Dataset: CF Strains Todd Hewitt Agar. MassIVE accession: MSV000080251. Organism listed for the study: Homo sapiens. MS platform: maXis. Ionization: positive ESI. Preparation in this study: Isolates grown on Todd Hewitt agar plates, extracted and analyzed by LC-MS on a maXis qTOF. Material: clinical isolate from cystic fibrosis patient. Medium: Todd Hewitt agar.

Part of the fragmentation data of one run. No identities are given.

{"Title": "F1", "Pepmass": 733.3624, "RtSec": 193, "mz_array": [155.0779, 213.0884, 215.1396, 217.0806, 229.1564, 230.1134, 231.1153, 232.1202, 243.1331, 244.1323, 245.1313, 246.1093, 247.1303, 257.1465, 264.1072, 267.1308, 285.1447, 314.1648, 329.1835, 341.1717, 342.1992, 343.1952, 358.2021, 369.1637, 384.2123, 385.2086, 387.1719, 388.1792, 405.1833, 431.2167, 468.2340, 500.2661, 504.2571, 571.3054, 682.3049, 729.3180], "intensity_array": [3, 3, 4, 3, 3, 100, 11, 3, 12, 4, 3, 3, 3, 5, 4, 3, 18, 3, 17, 11, 4, 4, 3, 8, 6, 3, 3, 3, 3, 3, 6, 3, 7, 3, 3, 3]}

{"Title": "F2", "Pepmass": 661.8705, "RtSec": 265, "mz_array": [102.0521, 148.0594, 173.1237, 183.1546, 200.1525, 201.1252, 203.8849, 217.1277, 224.0867, 229.1561, 231.1107, 242.1549, 245.1139, 246.1162, 297.1851, 298.1801, 338.1380, 345.7076, 358.6548, 373.1723, 397.2473, 431.2184, 439.7293, 447.2564, 452.2902, 475.7816, 479.3037, 496.3173, 497.3247, 512.7570, 532.3096, 560.8334, 575.2458, 583.3182, 584.3421, 609.3502], "intensity_array": [6, 9, 6, 7, 6, 9, 6, 7, 6, 12, 7, 9, 100, 23, 6, 7, 7, 13, 7, 8, 11, 6, 7, 6, 6, 6, 6, 18, 9, 6, 10, 6, 6, 19, 6, 6]}

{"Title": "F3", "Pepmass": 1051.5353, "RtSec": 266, "mz_array": [197.0429, 229.1582, 230.1623, 274.0938, 276.2405, 305.1541, 383.2296, 384.2336, 385.2339, 399.2026, 400.1936, 402.2048, 428.2148, 550.2770, 585.2679, 587.3210, 615.2778, 627.3510, 628.3526, 629.3497, 633.2846, 787.3577, 810.3140, 870.8380, 889.4756, 890.4843, 931.4955, 932.4836, 967.5460, 997.5079, 998.5272, 1015.5159, 1016.5125, 1017.5266, 1035.5304, 1051.5392], "intensity_array": [4, 13, 5, 7, 5, 5, 100, 29, 8, 4, 6, 5, 5, 4, 5, 6, 5, 39, 14, 8, 5, 5, 4, 4, 12, 12, 17, 4, 5, 4, 7, 9, 6, 5, 5, 16]}

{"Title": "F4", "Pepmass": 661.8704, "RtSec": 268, "mz_array": [116.0734, 120.0825, 135.9799, 171.1492, 172.1102, 173.1550, 197.1221, 219.1328, 226.1596, 229.1560, 230.1138, 231.1162, 245.1116, 247.1140, 286.1775, 307.9371, 338.6790, 341.1877, 351.1349, 369.0365, 369.6975, 370.6613, 383.2227, 395.2282, 397.2106, 417.7018, 430.1812, 445.2237, 463.2503, 465.2206, 496.3102, 526.2450, 550.6032, 557.7068, 583.3174, 594.3216], "intensity_array": [16, 17, 14, 13, 14, 14, 14, 20, 19, 15, 15, 18, 100, 13, 22, 15, 16, 16, 14, 15, 13, 13, 17, 13, 14, 13, 14, 15, 14, 15, 19, 13, 13, 14, 23, 18]}

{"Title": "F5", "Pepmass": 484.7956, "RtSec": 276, "mz_array": [86.0974, 107.0510, 116.0736, 120.0816, 132.1022, 151.0082, 171.1474, 172.1288, 198.1302, 217.1316, 227.1087, 246.1253, 251.1747, 264.1287, 275.1549, 279.1707, 280.1685, 281.1237, 296.1967, 297.6903, 298.1741, 316.0945, 342.1834, 360.6685, 369.2491, 376.2155, 379.1684, 393.8627, 397.2469, 398.2474, 433.2013, 439.2215, 439.7257, 468.3152, 474.2749, 478.3005], "intensity_array": [100, 41, 38, 83, 41, 44, 32, 43, 45, 52, 32, 36, 52, 33, 37, 40, 51, 36, 49, 35, 68, 44, 70, 36, 49, 43, 45, 35, 90, 45, 36, 34, 39, 44, 34, 68]}

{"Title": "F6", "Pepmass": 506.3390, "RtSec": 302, "mz_array": [84.0776, 86.0983, 116.0734, 120.0824, 130.0535, 130.9984, 145.0295, 160.0307, 167.0236, 171.1075, 215.0089, 216.0991, 230.9317, 231.8147, 264.8878, 272.9822, 301.0513, 309.9075, 313.1073, 316.1503, 319.0305, 319.9188, 320.0610, 328.9633, 329.0030, 335.9187, 344.9266, 355.4016, 360.2487, 366.9922, 371.2162, 391.0184, 398.9238, 425.2926, 497.5967, 506.3368], "intensity_array": [36, 45, 48, 46, 51, 42, 38, 35, 39, 43, 43, 31, 36, 43, 35, 47, 41, 41, 43, 40, 37, 38, 38, 39, 41, 38, 43, 33, 41, 38, 33, 39, 32, 39, 35, 100]}

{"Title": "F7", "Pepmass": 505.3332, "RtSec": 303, "mz_array": [110.0706, 124.0423, 126.0585, 127.0826, 130.9461, 149.0105, 151.0079, 154.0892, 154.1238, 154.9418, 164.9466, 166.1001, 175.0882, 179.9908, 211.1496, 234.9092, 299.6768, 300.9377, 301.1480, 303.1522, 306.1223, 314.1530, 319.0945, 321.1860, 321.2608, 326.9223, 362.2210, 376.9992, 398.2334, 406.1829, 424.2726, 429.9586, 435.0892, 447.0585, 487.1473, 505.3374], "intensity_array": [10, 8, 9, 9, 8, 8, 11, 9, 9, 11, 10, 10, 8, 13, 7, 8, 11, 8, 8, 8, 9, 9, 11, 12, 9, 8, 12, 8, 8, 7, 9, 10, 9, 8, 9, 100]}

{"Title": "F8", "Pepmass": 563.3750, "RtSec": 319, "mz_array": [99.9870, 110.0707, 131.0053, 182.1900, 221.1001, 232.1299, 235.1471, 248.9142, 255.9796, 262.9924, 271.7555, 274.1827, 284.9413, 287.1940, 323.0201, 325.0024, 328.9313, 330.1546, 336.0321, 336.2143, 337.1189, 338.9829, 349.0113, 357.0153, 373.0690, 380.9623, 395.0269, 403.9427, 418.0313, 440.9600, 453.0092, 454.9067, 472.2879, 505.3252, 543.8051, 563.3761], "intensity_array": [8, 8, 8, 9, 8, 11, 9, 9, 10, 8, 8, 8, 10, 8, 8, 8, 12, 9, 9, 8, 8, 8, 10, 9, 8, 9, 9, 12, 9, 8, 8, 9, 9, 9, 10, 100]}

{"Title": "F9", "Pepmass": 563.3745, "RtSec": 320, "mz_array": [169.1397, 183.1088, 215.0849, 242.9506, 251.1302, 276.1281, 299.1851, 305.1007, 310.0653, 320.8653, 322.9557, 337.1152, 337.6702, 341.3844, 343.7908, 348.9370, 352.8768, 356.1143, 359.1444, 376.0775, 377.9186, 394.8214, 405.0141, 405.6945, 409.0729, 417.6980, 436.9159, 443.4723, 449.9426, 450.9974, 467.0792, 514.1082, 531.2047, 544.9924, 549.2935, 563.3769], "intensity_array": [6, 6, 8, 6, 8, 6, 6, 7, 6, 7, 7, 8, 6, 7, 7, 8, 7, 5, 6, 7, 11, 7, 8, 8, 6, 6, 5, 10, 6, 6, 8, 9, 8, 10, 7, 100]}

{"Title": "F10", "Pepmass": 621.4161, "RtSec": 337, "mz_array": [149.0112, 169.1393, 188.9539, 213.0891, 229.1616, 247.1164, 263.1691, 268.9863, 295.7935, 300.1307, 301.9312, 308.1424, 320.8364, 377.2292, 383.1996, 390.2086, 395.2037, 416.0086, 433.1294, 434.8480, 434.9102, 440.8629, 477.9761, 478.9937, 491.9749, 526.5085, 531.4830, 532.1019, 533.8642, 537.0659, 550.2198, 550.7142, 558.1003, 581.0376, 619.0047, 621.4171], "intensity_array": [8, 10, 7, 9, 10, 8, 6, 7, 10, 8, 7, 7, 9, 8, 10, 8, 8, 10, 8, 8, 7, 7, 7, 8, 8, 8, 7, 7, 7, 6, 8, 7, 7, 7, 7, 100]}

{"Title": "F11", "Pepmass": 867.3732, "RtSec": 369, "mz_array": [108.9659, 201.1153, 237.0437, 303.0829, 348.1387, 354.0013, 383.8346, 384.7664, 399.2653, 415.2188, 415.2715, 418.0063, 434.9439, 436.4667, 437.1942, 441.8741, 449.4615, 450.2500, 450.4103, 453.1666, 454.0883, 454.1687, 454.2339, 455.1686, 456.1717, 457.7981, 617.3497, 646.1124, 676.9412, 695.1595, 699.2274, 703.9558, 737.8300, 744.3348, 813.0316, 823.0040], "intensity_array": [3, 2, 3, 3, 2, 3, 3, 3, 3, 4, 3, 2, 3, 3, 5, 3, 2, 2, 3, 100, 4, 36, 3, 18, 8, 2, 2, 4, 3, 3, 2, 3, 3, 2, 3, 3]}

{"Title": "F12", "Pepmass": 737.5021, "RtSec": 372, "mz_array": [84.0777, 86.0948, 99.0786, 120.0826, 131.0042, 164.0595, 175.1305, 185.1292, 191.0177, 223.0376, 226.1777, 242.1952, 260.1471, 282.8981, 285.0521, 313.2309, 333.1740, 343.6914, 344.1670, 361.1553, 363.1679, 365.2241, 420.7508, 424.1379, 429.2709, 437.2073, 438.1968, 478.3730, 484.0157, 510.3517, 534.9962, 536.0174, 578.0051, 626.8903, 735.5002, 737.5020], "intensity_array": [12, 16, 12, 17, 12, 12, 10, 12, 16, 11, 11, 11, 11, 10, 19, 12, 10, 10, 24, 10, 10, 12, 14, 11, 13, 12, 13, 16, 13, 10, 11, 10, 10, 14, 10, 100]}

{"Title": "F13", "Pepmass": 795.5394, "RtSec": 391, "mz_array": [115.0371, 201.1239, 208.9774, 296.9097, 364.7302, 432.0843, 443.2211, 466.9374, 473.8530, 475.2301, 515.0687, 528.1577, 550.9627, 552.2139, 586.4133, 590.2466, 595.9398, 615.0656, 619.3177, 620.9909, 621.8879, 630.9980, 659.2308, 670.0186, 687.0130, 701.3849, 715.0602, 717.0444, 721.9233, 734.8315, 735.2238, 744.2542, 761.9236, 777.0106, 793.6000, 795.5377], "intensity_array": [7, 10, 7, 8, 6, 12, 8, 7, 9, 11, 9, 12, 8, 11, 11, 10, 7, 11, 6, 9, 6, 8, 7, 8, 7, 11, 8, 7, 7, 11, 7, 7, 10, 8, 10, 100]}

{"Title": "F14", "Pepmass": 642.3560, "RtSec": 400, "mz_array": [102.0888, 110.0579, 169.0204, 187.8216, 220.0338, 275.1341, 278.1429, 301.8689, 325.8515, 328.8691, 331.1334, 331.1882, 331.7269, 332.1913, 333.1949, 333.9682, 337.1290, 339.2875, 357.9691, 359.1435, 385.1282, 391.1870, 462.2957, 487.9409, 489.9585, 494.9655, 495.0009, 505.3954, 514.2286, 537.5127, 547.1093, 549.9633, 559.3171, 589.3375, 623.4043, 639.4286], "intensity_array": [12, 9, 10, 14, 12, 10, 13, 10, 8, 10, 13, 100, 10, 16, 10, 10, 15, 35, 10, 14, 10, 8, 8, 10, 8, 12, 10, 10, 9, 9, 11, 9, 9, 8, 11, 9]}

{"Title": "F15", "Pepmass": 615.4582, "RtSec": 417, "mz_array": [63.9299, 135.0035, 143.0874, 149.0284, 176.0641, 178.1236, 181.1155, 184.1728, 195.0971, 203.9984, 227.1322, 256.8612, 262.8955, 297.2419, 308.9950, 312.7558, 318.8851, 319.1017, 319.2240, 320.2269, 321.2336, 322.2691, 325.2173, 350.0629, 375.0564, 392.0335, 406.8964, 419.2064, 432.8282, 457.2626, 458.8623, 465.1562, 475.9756, 494.2281, 541.1332, 578.9991], "intensity_array": [11, 18, 23, 12, 12, 15, 11, 11, 11, 13, 10, 10, 12, 10, 17, 13, 12, 10, 100, 47, 13, 13, 11, 10, 11, 15, 12, 12, 12, 12, 14, 9, 9, 11, 10, 14]}

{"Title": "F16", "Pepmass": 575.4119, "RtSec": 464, "mz_array": [107.9682, 142.9497, 220.9998, 222.0443, 229.1292, 244.2477, 269.0067, 286.9922, 292.8852, 301.1589, 310.0936, 321.2364, 337.0170, 339.2724, 339.3456, 343.2200, 352.9593, 357.1583, 359.2163, 360.8798, 371.1595, 379.1954, 382.0809, 385.9335, 405.2146, 416.1640, 427.8719, 448.0811, 457.1442, 501.2717, 504.9860, 519.1693, 557.4166, 568.3347, 573.7169, 575.4155], "intensity_array": [18, 15, 14, 20, 16, 10, 13, 20, 13, 14, 10, 8, 19, 14, 8, 9, 11, 17, 7, 14, 15, 13, 16, 11, 9, 13, 9, 12, 11, 12, 11, 8, 10, 8, 9, 100]}

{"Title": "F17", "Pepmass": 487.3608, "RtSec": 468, "mz_array": [120.9840, 158.9915, 165.0898, 167.0187, 175.0279, 176.0764, 176.1500, 184.9535, 190.0436, 191.9750, 240.2377, 246.1308, 258.8981, 259.0485, 282.1363, 287.1402, 291.1390, 298.1031, 298.2575, 305.2085, 342.9105, 344.2227, 352.8209, 356.2233, 357.1468, 373.2188, 376.1971, 377.1926, 378.1507, 395.1771, 395.2127, 412.7158, 413.1723, 414.1628, 440.3007, 487.3584], "intensity_array": [12, 16, 11, 10, 15, 11, 10, 10, 9, 11, 12, 11, 16, 10, 11, 8, 8, 11, 7, 7, 10, 7, 7, 11, 14, 13, 10, 11, 11, 15, 10, 11, 9, 16, 10, 100]}

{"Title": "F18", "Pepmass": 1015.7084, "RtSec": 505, "mz_array": [175.0273, 220.0159, 246.0831, 262.0799, 292.9384, 322.9118, 345.9604, 349.2070, 349.3147, 351.1451, 353.1337, 357.2019, 519.2578, 527.0510, 538.3699, 564.1649, 565.2514, 621.0583, 622.6348, 635.0873, 654.3278, 663.9175, 677.9177, 680.4117, 685.4323, 685.7297, 686.0733, 686.4376, 687.4338, 697.0934, 718.7999, 776.9527, 795.5308, 821.2183, 952.9777, 1012.9651], "intensity_array": [11, 11, 8, 10, 8, 8, 12, 8, 13, 10, 8, 8, 20, 13, 12, 11, 8, 8, 9, 11, 14, 8, 8, 9, 100, 12, 9, 71, 22, 10, 9, 13, 9, 8, 10, 10]}

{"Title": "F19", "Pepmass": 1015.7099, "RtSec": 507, "mz_array": [134.0303, 164.9260, 317.0698, 336.2137, 349.2409, 353.2811, 355.2627, 380.3366, 446.1505, 451.2035, 495.7711, 516.1918, 544.0497, 567.1443, 577.7267, 586.9275, 588.2285, 638.2935, 656.2269, 659.1072, 672.0413, 685.4357, 685.5624, 686.4379, 686.8660, 687.3714, 687.4399, 688.4501, 705.4698, 726.4425, 801.2556, 829.0196, 862.6604, 873.1492, 943.9671, 991.1624], "intensity_array": [12, 6, 6, 10, 13, 7, 6, 7, 7, 8, 7, 11, 7, 7, 8, 6, 10, 7, 8, 12, 10, 100, 6, 59, 10, 8, 28, 7, 7, 8, 6, 8, 8, 8, 10, 8]}

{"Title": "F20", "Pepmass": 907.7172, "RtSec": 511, "mz_array": [90.9763, 124.0820, 151.0886, 176.0592, 184.0839, 186.0283, 186.0798, 226.9572, 227.0065, 242.1363, 242.2912, 243.2822, 244.2692, 249.0742, 275.9234, 314.2766, 321.0936, 329.0033, 329.1728, 453.3265, 465.0450, 465.3562, 465.4309, 466.3597, 468.1754, 470.1173, 508.9692, 519.2549, 520.2474, 531.9014, 550.6641, 569.2018, 664.4551, 679.4226, 696.3295, 800.9589], "intensity_array": [16, 8, 11, 10, 9, 8, 11, 11, 10, 10, 8, 8, 12, 9, 9, 11, 12, 9, 9, 10, 9, 100, 12, 30, 8, 10, 9, 9, 8, 9, 8, 8, 8, 9, 8, 9]}

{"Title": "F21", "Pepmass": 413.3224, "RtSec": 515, "mz_array": [96.9786, 118.0329, 138.0557, 147.0766, 186.9215, 187.1743, 193.1281, 213.1042, 218.9124, 242.9228, 265.1892, 285.1898, 287.0358, 301.0553, 321.1543, 385.3869, 411.2794, 411.7876, 413.3208], "intensity_array": [5, 9, 12, 7, 11, 10, 11, 7, 8, 8, 6, 6, 8, 9, 10, 10, 7, 7, 100]}

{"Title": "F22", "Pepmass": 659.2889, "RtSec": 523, "mz_array": [80.9466, 97.0999, 163.1084, 184.8829, 267.1315, 269.0095, 277.9046, 299.1573, 310.8321, 311.8598, 316.1998, 323.1841, 355.9827, 363.2091, 365.1780, 368.7958, 385.2926, 388.8830, 391.8838, 416.2687, 439.2034, 440.1959, 453.8257, 458.8493, 495.2688, 497.2111, 519.6214, 521.3584, 521.4678, 540.3378, 551.3276, 551.4102, 552.3152, 607.3958, 654.6345, 659.2871], "intensity_array": [10, 12, 11, 10, 16, 10, 13, 10, 10, 11, 11, 12, 9, 10, 11, 12, 12, 12, 12, 9, 19, 12, 11, 10, 57, 9, 11, 20, 9, 11, 100, 10, 12, 24, 9, 14]}

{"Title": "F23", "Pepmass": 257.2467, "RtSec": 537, "mz_array": [88.0739, 90.9438, 93.0688, 106.0656, 118.0670, 130.0692, 133.0653, 133.0860, 141.0659, 142.0711, 146.0609, 147.0676, 150.9978, 158.0549, 158.0849, 160.0732, 169.9365, 175.0642, 176.0282, 177.1985, 184.1077, 186.0539, 187.1683, 188.0705, 189.0769, 200.0732, 214.0797], "intensity_array": [9, 12, 24, 10, 12, 7, 12, 11, 12, 12, 30, 8, 9, 10, 10, 14, 13, 100, 12, 5, 10, 12, 9, 33, 10, 7, 12]}

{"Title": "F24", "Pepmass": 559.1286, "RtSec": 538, "mz_array": [115.0730, 140.8181, 175.0063, 181.9481, 184.8918, 202.9572, 245.1393, 257.9897, 276.0746, 283.1447, 283.2618, 284.0319, 284.8097, 297.0940, 300.0755, 300.8198, 301.2097, 301.2924, 302.1826, 302.2143, 303.2139, 305.1277, 312.1578, 323.1728, 357.1382, 358.0727, 361.0258, 372.1009, 373.1063, 383.1644, 431.0755, 470.3704, 497.3521, 555.4404, 557.2457, 559.1287], "intensity_array": [8, 8, 8, 7, 7, 7, 8, 8, 6, 6, 9, 7, 5, 6, 6, 7, 100, 7, 6, 34, 8, 6, 7, 6, 5, 9, 8, 6, 8, 6, 6, 7, 6, 7, 7, 18]}

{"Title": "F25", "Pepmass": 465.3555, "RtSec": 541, "mz_array": [185.0940, 191.1069, 229.7914, 233.1455, 239.0221, 248.0681, 264.2026, 296.2421, 306.2010, 311.2881, 315.2711, 323.1740, 350.1299, 353.2319, 353.7586, 354.2278, 371.0902, 377.2580, 388.2093, 399.2180, 406.3674, 413.8026, 417.2633, 433.3289, 447.2731, 452.7679, 460.9770, 465.3531], "intensity_array": [8, 5, 5, 9, 5, 3, 5, 5, 8, 6, 5, 6, 4, 11, 5, 5, 9, 6, 8, 5, 5, 3, 6, 7, 5, 5, 5, 100]}

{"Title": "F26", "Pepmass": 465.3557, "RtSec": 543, "mz_array": [101.0591, 128.0640, 133.0816, 149.1012, 181.1157, 186.9158, 203.0397, 209.1324, 232.1296, 233.1544, 249.1806, 250.1456, 265.1920, 279.1321, 298.8273, 300.0657, 306.2098, 307.2222, 307.2571, 308.2056, 343.1237, 343.6946, 347.9607, 351.2108, 352.2169, 353.2301, 354.2184, 354.2445, 354.2782, 364.9501, 422.4932, 445.4836, 465.3560], "intensity_array": [7, 7, 6, 6, 7, 6, 6, 8, 6, 5, 5, 6, 4, 6, 5, 5, 5, 5, 7, 3, 4, 6, 5, 5, 5, 7, 5, 4, 6, 4, 3, 5, 100]}

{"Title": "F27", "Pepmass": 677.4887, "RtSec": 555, "mz_array": [111.0759, 115.0881, 117.0907, 157.1218, 175.1275, 291.2283, 322.8266, 339.2595, 424.8703, 438.2791, 447.2977, 452.2810, 456.2000, 459.8460, 460.6776, 469.9140, 473.9431, 483.8748, 505.3199, 505.4003, 540.8922, 551.3188, 577.5195, 579.5344, 596.8468, 598.4067, 607.3928, 608.3909, 609.4023, 630.8972, 638.9617, 639.7961, 663.4555, 663.5280, 663.5616, 664.4516], "intensity_array": [9, 7, 10, 9, 9, 9, 9, 8, 7, 11, 7, 7, 6, 7, 7, 7, 7, 8, 7, 7, 6, 12, 12, 6, 8, 10, 47, 17, 7, 9, 7, 7, 100, 9, 14, 19]}

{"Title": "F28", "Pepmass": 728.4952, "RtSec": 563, "mz_array": [117.0907, 175.1356, 176.0629, 177.1116, 186.1258, 187.1171, 197.1126, 215.1449, 227.2551, 256.1640, 271.2510, 279.1190, 291.2134, 311.2004, 329.1331, 451.2590, 488.2977, 498.0495, 563.8927, 568.1871, 579.3485, 603.6124, 608.4005, 651.1453, 665.4724, 685.3207, 685.4352, 685.5712, 686.4380, 686.5707, 687.4424, 688.4401, 690.0696, 723.1522, 726.4599, 728.5001], "intensity_array": [2, 2, 1, 1, 1, 1, 1, 2, 1, 2, 1, 2, 3, 1, 2, 1, 1, 2, 1, 2, 1, 1, 1, 1, 2, 1, 100, 4, 54, 1, 12, 3, 1, 2, 2, 1]}

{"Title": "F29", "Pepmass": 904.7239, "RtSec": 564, "mz_array": [97.1019, 111.1222, 176.0681, 235.1165, 240.1975, 241.1797, 242.2835, 243.2873, 244.1474, 245.0589, 293.9200, 326.8002, 372.1593, 411.1340, 430.9321, 449.1796, 520.6600, 546.6874, 604.3354, 607.3941, 608.6190, 611.4127, 618.9020, 633.0068, 663.4462, 664.4554, 665.4461, 665.4826, 668.1057, 730.1130, 740.5113, 762.8401, 765.0049, 883.2358, 901.9796, 902.4573], "intensity_array": [14, 10, 14, 18, 13, 14, 100, 23, 12, 15, 14, 14, 11, 15, 15, 10, 10, 10, 10, 19, 12, 11, 10, 11, 18, 18, 11, 11, 15, 11, 10, 12, 11, 11, 12, 11]}

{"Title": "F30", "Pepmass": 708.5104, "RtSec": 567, "mz_array": [163.1491, 168.9742, 185.0480, 286.9884, 290.9082, 293.2252, 336.2980, 393.8817, 399.1902, 400.8004, 405.2581, 446.7056, 494.9709, 495.2652, 496.2702, 518.6705, 542.9706, 551.3276, 552.3244, 552.4023, 552.4470, 553.3261, 564.5302, 569.4530, 592.2379, 594.3636, 597.4888, 607.3909, 608.3939, 609.3964, 647.0986, 652.4852, 663.4525, 664.4567, 665.4590, 705.5092], "intensity_array": [7, 7, 9, 7, 8, 7, 7, 7, 8, 7, 7, 8, 11, 36, 17, 7, 8, 80, 24, 7, 8, 14, 7, 8, 7, 7, 7, 100, 41, 7, 7, 7, 52, 34, 20, 10]}
